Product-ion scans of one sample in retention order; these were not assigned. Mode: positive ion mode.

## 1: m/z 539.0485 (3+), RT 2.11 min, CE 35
**s > 30 %** 134.089, 173.456, 173.466, 177.112, 221.138, 327.201
**m 10–30 %** 140.023, 155.099, 164.238, 170.257, 171.327, 175.095, 184.261, 195.624, 199.626, 221.639, 225.126, 243.151, 283.174, 309.191, 383.718, 420.171, 460.888, 785.620, 806.997, 956.204, 1017.838
**w ≤ 10 %** 151.736

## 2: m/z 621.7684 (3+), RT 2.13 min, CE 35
**s > 30 %** 173.455, 173.465, 177.112, 221.138
**m 10–30 %** 175.096, 178.115, 199.124, 221.639, 222.142, 229.651, 243.151, 265.164, 283.175, 309.188, 341.340, 353.216, 441.268, 623.453, 784.490, 811.491, 815.572, 828.511
**w ≤ 10 %** 243.652, 397.243, 723.437, 963.592, 1039.783, 1273.731

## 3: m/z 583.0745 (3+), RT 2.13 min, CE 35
**s > 30 %** 177.112, 221.138
**m 10–30 %** 147.353, 147.362, 155.099, 173.459, 175.096, 177.613, 178.115, 199.125, 199.626, 221.639, 222.141, 243.150, 252.165, 283.174, 309.190, 357.337, 724.443
**w ≤ 10 %** 147.371, 229.651, 243.652, 313.308, 353.215, 635.388, 922.689, 965.717, 1608.586

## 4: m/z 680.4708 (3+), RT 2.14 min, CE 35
**s > 30 %** 173.459, 177.111, 221.138
**m 10–30 %** 178.115, 199.125, 199.626, 221.639, 229.651, 243.151, 251.664, 265.164, 283.175, 309.190, 341.341, 342.344, 353.216, 355.792, 385.368, 386.371, 397.244, 664.457, 672.979, 811.498, 872.538, 902.125, 924.632, 960.597, 1124.817

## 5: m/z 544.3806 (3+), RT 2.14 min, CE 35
**s > 30 %** 147.338, 147.347, 147.356, 147.366, 147.376, 147.385, 157.420, 173.457, 173.464, 177.112, 182.334, 219.295, 221.138, 326.903, 356.975, 587.562, 896.723, 934.374, 987.409
**m 10–30 %** 214.867, 240.004, 243.150

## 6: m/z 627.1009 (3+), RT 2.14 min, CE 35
**s > 30 %** 173.456, 173.465, 177.112
**m 10–30 %** 151.231, 152.338, 162.072, 179.284, 179.491, 211.078, 220.373, 220.480, 275.945, 294.525, 298.511, 337.144, 356.645, 369.335, 515.949, 542.881, 993.079, 1348.658, 1363.482, 1611.927

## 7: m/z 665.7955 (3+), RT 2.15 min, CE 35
**s > 30 %** 173.453, 173.461, 177.112
**m 10–30 %** 165.394, 219.406, 221.138, 260.795, 265.165, 293.944, 297.148, 310.964, 360.697, 709.395, 1231.490

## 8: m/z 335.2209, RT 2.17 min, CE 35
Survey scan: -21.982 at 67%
**s > 30 %** 81.070, 86.060, 91.054, 93.069, 95.085, 120.080

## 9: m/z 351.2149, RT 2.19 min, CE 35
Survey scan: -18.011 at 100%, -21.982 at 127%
**s > 30 %** 120.080, 351.214
**m 10–30 %** 133.005, 226.008, 231.208, 294.711, 298.806, 312.228, 332.711

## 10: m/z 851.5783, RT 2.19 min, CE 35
**s > 30 %** 89.059, 103.905, 108.086, 110.061, 115.906, 117.868, 133.085, 142.822, 182.984, 192.983, 195.231, 245.067, 305.888, 355.661, 358.403, 413.434, 417.054, 436.490, 436.898

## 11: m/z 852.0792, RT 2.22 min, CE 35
**s > 30 %** 100.075, 112.128, 163.036, 166.988, 224.789, 316.392, 337.981, 426.060, 470.400, 737.329, 845.165

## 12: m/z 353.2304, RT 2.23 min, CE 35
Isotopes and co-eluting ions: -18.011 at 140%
**s > 30 %** 60.291, 70.065, 74.320, 102.895, 157.758, 159.556, 161.691, 173.456, 214.738, 353.228
**m 10–30 %** 165.605

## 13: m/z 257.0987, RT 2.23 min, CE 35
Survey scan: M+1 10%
**s > 30 %** 257.099
**w ≤ 10 %** 70.070, 72.959, 96.003, 137.916, 146.834, 147.957, 232.784

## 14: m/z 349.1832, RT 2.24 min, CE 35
**s > 30 %** 85.097, 101.059, 104.848, 120.080, 224.156, 308.873

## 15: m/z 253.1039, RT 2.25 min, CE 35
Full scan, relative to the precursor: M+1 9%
**s > 30 %** 98.984, 253.104
**m 10–30 %** 120.079, 135.116, 200.254

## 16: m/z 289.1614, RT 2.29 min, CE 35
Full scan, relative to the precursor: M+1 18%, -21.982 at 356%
**s > 30 %** 289.162
**m 10–30 %** 57.070, 72.080, 171.137
**w ≤ 10 %** 73.084, 84.097, 87.993, 271.146

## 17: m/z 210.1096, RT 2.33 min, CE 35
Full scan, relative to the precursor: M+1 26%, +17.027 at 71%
**s > 30 %** 210.110
**m 10–30 %** 56.902

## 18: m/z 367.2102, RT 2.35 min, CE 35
**s > 30 %** 70.065, 367.209
**m 10–30 %** 90.107, 119.849, 127.994, 141.065, 249.160, 254.907, 328.237

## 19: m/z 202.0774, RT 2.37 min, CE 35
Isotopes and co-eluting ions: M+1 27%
**s > 30 %** 202.077
**w ≤ 10 %** 92.053, 92.493, 95.540, 103.240, 147.341, 147.351, 147.361, 147.371, 147.379, 153.723, 173.457, 173.464, 176.572

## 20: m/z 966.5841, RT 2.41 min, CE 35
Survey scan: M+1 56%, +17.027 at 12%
**s > 30 %** 255.133, 326.207, 368.218, 467.286, 566.353, 651.406, 736.459, 835.526
**m 10–30 %** 199.144, 227.138, 425.276
**w ≤ 10 %** 95.998, 97.867, 147.869, 153.803, 222.172, 256.735, 340.223, 474.234, 510.327, 652.934

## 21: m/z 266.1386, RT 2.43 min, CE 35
**s > 30 %** 96.114, 100.075, 121.141, 121.958, 194.786

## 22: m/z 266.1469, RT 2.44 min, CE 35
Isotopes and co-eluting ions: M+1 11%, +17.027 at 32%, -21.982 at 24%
**s > 30 %** 266.147
**w ≤ 10 %** 113.092, 178.014, 222.043

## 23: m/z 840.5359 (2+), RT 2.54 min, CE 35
**s > 30 %** 326.206, 411.260, 467.285, 665.422, 722.443, 750.473, 849.541
**m 10–30 %** 199.143, 227.138, 255.133, 368.218, 439.291, 510.327, 580.369, 850.544
**w ≤ 10 %** 173.462, 284.196, 327.210, 387.223, 412.263, 425.276, 468.288, 595.379, 623.374, 666.426, 723.446, 751.476, 797.473

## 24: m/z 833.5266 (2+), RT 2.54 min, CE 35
**s > 30 %** 227.138, 326.206, 368.218, 411.260, 453.270, 467.285, 651.405, 722.443, 736.458, 835.525
**m 10–30 %** 173.458, 199.143, 255.133, 312.191, 425.275, 510.327, 566.353, 595.379, 750.473, 797.473, 836.528
**w ≤ 10 %** 387.223, 412.263, 623.374, 652.409, 665.422, 723.446, 737.461

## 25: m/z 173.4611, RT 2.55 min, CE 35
**s > 30 %** 51.071, 58.992, 70.065, 86.060, 100.047, 114.054

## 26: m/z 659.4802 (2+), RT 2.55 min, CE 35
**s > 30 %** 121.101, 133.085, 173.461, 233.226, 275.200, 427.356, 445.367
**m 10–30 %** 123.116, 135.116, 137.132, 147.116, 149.132, 159.116, 160.124, 161.132, 162.140, 163.147, 165.127, 177.112, 183.137, 193.121, 211.132, 235.241, 273.184, 314.295, 383.279, 589.406
**w ≤ 10 %** 201.163

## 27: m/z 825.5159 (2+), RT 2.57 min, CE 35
**s > 30 %** 173.460, 255.133, 326.207, 411.260, 467.285, 651.404, 722.442, 736.459, 835.526
**m 10–30 %** 189.886, 199.143, 227.138, 264.756, 327.211, 368.219, 412.265, 468.288, 510.328, 623.368, 723.443, 836.529
**w ≤ 10 %** 151.486, 153.079, 183.066

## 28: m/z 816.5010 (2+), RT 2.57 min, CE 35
**s > 30 %** 173.463, 184.073, 326.207, 411.260, 467.285, 722.444, 736.458
**m 10–30 %** 173.453, 199.143, 227.138, 255.133, 270.180, 368.218, 453.268, 566.354, 651.407, 798.563, 799.609, 835.526
**w ≤ 10 %** 151.923, 160.719, 214.549, 307.756, 387.110, 425.275, 610.571, 666.422, 681.615

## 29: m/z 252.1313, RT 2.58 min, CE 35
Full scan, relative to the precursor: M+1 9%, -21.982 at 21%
**s > 30 %** 252.131
**w ≤ 10 %** 58.897, 85.067, 92.974, 136.158, 144.080, 145.084, 154.995, 169.815, 179.881

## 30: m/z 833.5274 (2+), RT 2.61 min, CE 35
**s > 30 %** 227.138, 255.133, 326.207, 411.260, 467.286, 651.406, 722.443, 736.458, 835.527, 836.529
**m 10–30 %** 199.143, 327.209, 368.218, 412.263, 425.276, 468.288, 510.328, 566.353, 595.380, 652.409, 723.448, 737.464, 797.475
**w ≤ 10 %** 173.460, 312.191, 453.272, 623.375, 750.476

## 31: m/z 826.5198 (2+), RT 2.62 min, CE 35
**s > 30 %** 227.138, 326.207, 411.260, 453.270, 467.285, 651.406, 722.443, 736.458, 821.510
**m 10–30 %** 199.144, 255.133, 312.191, 368.218, 496.312, 510.328, 566.353, 623.375, 637.390, 723.446, 797.474, 822.513
**w ≤ 10 %** 387.224, 397.244, 412.263, 425.275, 581.365, 595.379, 737.462

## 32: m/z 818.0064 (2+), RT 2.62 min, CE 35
**s > 30 %** 227.138, 326.207, 368.218, 411.260, 467.286, 651.408, 722.444, 736.458, 821.511
**m 10–30 %** 184.073, 199.143, 255.134, 312.191, 327.210, 425.277, 453.271, 496.312, 510.329, 566.353, 623.374, 637.392, 797.474
**w ≤ 10 %** 173.457, 387.225, 552.337, 723.450, 800.619, 822.511

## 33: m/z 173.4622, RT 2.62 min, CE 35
**s > 30 %** 52.370, 68.276, 79.789, 79.964, 86.096, 100.517, 101.394, 119.306, 120.383, 120.666, 125.675, 168.566, 173.465

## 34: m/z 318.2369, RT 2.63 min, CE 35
**s > 30 %** 58.173, 69.290, 74.040, 77.773, 85.695, 105.374, 126.384, 138.508, 147.332, 147.342, 147.352, 147.363, 147.372, 147.382, 173.457, 194.394, 251.332

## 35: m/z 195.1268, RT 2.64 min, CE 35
**s > 30 %** 89.059
**m 10–30 %** 133.085
**w ≤ 10 %** 101.919, 120.125

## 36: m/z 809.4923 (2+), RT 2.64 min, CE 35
**s > 30 %** 173.463, 227.138, 326.207, 411.260, 467.286, 651.405, 722.442, 736.458
**m 10–30 %** 136.540, 143.807, 150.035, 173.453, 176.737, 180.344, 199.144, 237.869, 255.133, 274.939, 804.515, 821.510, 886.387, 1076.726

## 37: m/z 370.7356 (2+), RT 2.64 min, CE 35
**s > 30 %** 89.059, 121.064, 133.085, 147.352, 147.361, 147.371, 165.091, 173.460, 227.127
**m 10–30 %** 104.340, 114.332, 144.086, 147.341, 147.381, 148.220, 148.643, 172.541, 173.815, 177.589, 198.134, 253.077, 267.168, 307.343, 308.331, 322.760, 583.127, 614.330, 643.611

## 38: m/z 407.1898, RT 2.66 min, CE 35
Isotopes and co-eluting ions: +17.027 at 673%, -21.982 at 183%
**s > 30 %** 102.134, 354.293, 407.190
**m 10–30 %** 84.982, 112.082, 178.171, 275.106

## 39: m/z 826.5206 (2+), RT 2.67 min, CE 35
**s > 30 %** 227.138, 326.207, 411.260, 467.286, 651.406, 722.443, 723.446, 736.458, 821.510, 822.513
**m 10–30 %** 173.462, 199.144, 255.133, 312.191, 327.210, 368.218, 412.263, 468.289, 496.312, 566.353, 623.375, 652.409, 737.462, 797.474
**w ≤ 10 %** 387.224, 425.276, 510.328, 581.364

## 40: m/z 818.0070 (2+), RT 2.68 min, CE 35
**s > 30 %** 326.207, 411.260, 467.286, 651.406, 722.444, 736.458, 821.511
**m 10–30 %** 184.072, 227.138, 255.133, 368.217, 566.352, 581.361, 623.375
**w ≤ 10 %** 147.343, 147.352, 147.360, 147.378, 173.457, 199.143, 312.191, 327.210, 425.275, 468.288, 496.311, 637.392, 737.460, 822.513

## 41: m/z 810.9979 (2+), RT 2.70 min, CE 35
**s > 30 %** 173.455, 173.465, 227.138, 255.134, 312.191, 326.207, 411.260, 453.269, 467.286, 637.392, 722.443, 807.497
**m 10–30 %** 199.144, 204.935, 270.389, 368.218, 397.247, 412.264, 526.818, 552.340, 585.855, 623.375, 651.410, 708.424, 797.479, 1016.899, 1444.869, 1557.092

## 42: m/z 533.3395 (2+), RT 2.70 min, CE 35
**s > 30 %** 133.085, 177.112
**m 10–30 %** 199.125, 221.138, 283.174
**w ≤ 10 %** 102.067, 147.346, 147.355, 147.366, 173.459, 207.638, 221.639, 239.148, 243.151, 265.164, 309.190, 353.217, 516.314, 524.827, 525.327, 679.405, 723.439, 740.466, 767.456, 784.484, 811.490, 828.516, 872.543

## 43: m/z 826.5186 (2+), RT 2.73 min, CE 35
**s > 30 %** 326.207, 411.260, 467.286, 651.406, 722.444, 736.459, 821.511
**m 10–30 %** 199.144, 227.139, 255.133, 312.192, 368.218, 496.312, 566.354, 737.462, 797.476, 822.516
**w ≤ 10 %** 147.357, 147.366, 147.374, 173.458, 387.224, 425.275, 453.271, 510.327, 595.379, 623.373, 723.450

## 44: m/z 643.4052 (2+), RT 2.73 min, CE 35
**s > 30 %** 133.085, 177.112
**m 10–30 %** 173.458, 199.124, 221.138, 243.151, 635.391, 1048.645
**w ≤ 10 %** 155.099, 229.651, 273.677, 283.174, 309.190, 353.216, 405.528, 626.880, 634.895, 789.817, 855.511, 872.534, 873.546, 880.381, 916.570, 960.595, 982.164, 1004.618, 1005.625, 1093.676

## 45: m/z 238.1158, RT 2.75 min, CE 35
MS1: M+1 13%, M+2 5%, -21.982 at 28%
**s > 30 %** 238.116
**w ≤ 10 %** 70.065, 220.133

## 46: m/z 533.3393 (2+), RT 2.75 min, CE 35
**s > 30 %** 133.085, 177.111
**m 10–30 %** 147.353, 147.364, 147.373, 173.461, 199.124, 221.138, 254.427
**w ≤ 10 %** 110.027, 118.450, 134.089, 139.359, 147.335, 147.343, 147.380, 155.098, 175.412, 202.565, 218.737, 265.851, 283.175, 308.909, 328.266, 344.036, 412.872, 431.878, 899.304

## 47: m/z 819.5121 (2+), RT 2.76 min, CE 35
**s > 30 %** 173.462, 326.207, 411.259, 821.585
**m 10–30 %** 138.527, 149.594, 156.345, 160.065, 161.792, 176.789, 193.536, 209.063, 209.194, 227.139, 228.230, 246.026, 281.774, 303.387, 384.392, 412.265, 453.274, 510.240, 510.499, 688.772, 723.445, 724.444, 809.508, 877.809

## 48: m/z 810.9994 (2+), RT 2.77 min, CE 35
**s > 30 %** 147.356, 173.460, 326.207, 411.260, 453.270, 637.392, 722.445, 807.495
**m 10–30 %** 147.338, 147.347, 147.364, 147.374, 154.163, 156.205, 161.971, 177.164, 199.142, 200.732, 206.713, 227.138, 348.921, 380.052, 453.891, 467.288, 714.346, 808.489, 861.057, 1008.605

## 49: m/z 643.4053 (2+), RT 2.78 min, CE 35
**s > 30 %** 133.085, 177.112
**m 10–30 %** 173.456, 199.125, 221.138
**w ≤ 10 %** 117.090, 131.070, 134.089, 155.098, 173.465, 175.096, 207.638, 221.639, 229.651, 243.151, 265.164, 283.174, 309.190, 327.201, 353.216, 634.893, 872.539, 916.565, 960.589, 961.595, 1004.618, 1048.641, 1092.671

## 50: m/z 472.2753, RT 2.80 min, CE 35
**s > 30 %** 86.096, 328.150
**m 10–30 %** 68.096, 151.883, 297.102, 329.204, 332.256

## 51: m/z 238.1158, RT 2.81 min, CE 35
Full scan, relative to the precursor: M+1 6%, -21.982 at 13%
**s > 30 %** 238.116
**w ≤ 10 %** 64.960, 173.170, 173.844

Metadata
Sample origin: Homo sapiens
Acquired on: Obitrap ID-X Tribrid
Run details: method: HILIC, positive ESI, metabolomics; decomposition stage: Skeletonised; material: tibial bone; clinical group: deceased body donor; time: 790 days post-mortem
Study: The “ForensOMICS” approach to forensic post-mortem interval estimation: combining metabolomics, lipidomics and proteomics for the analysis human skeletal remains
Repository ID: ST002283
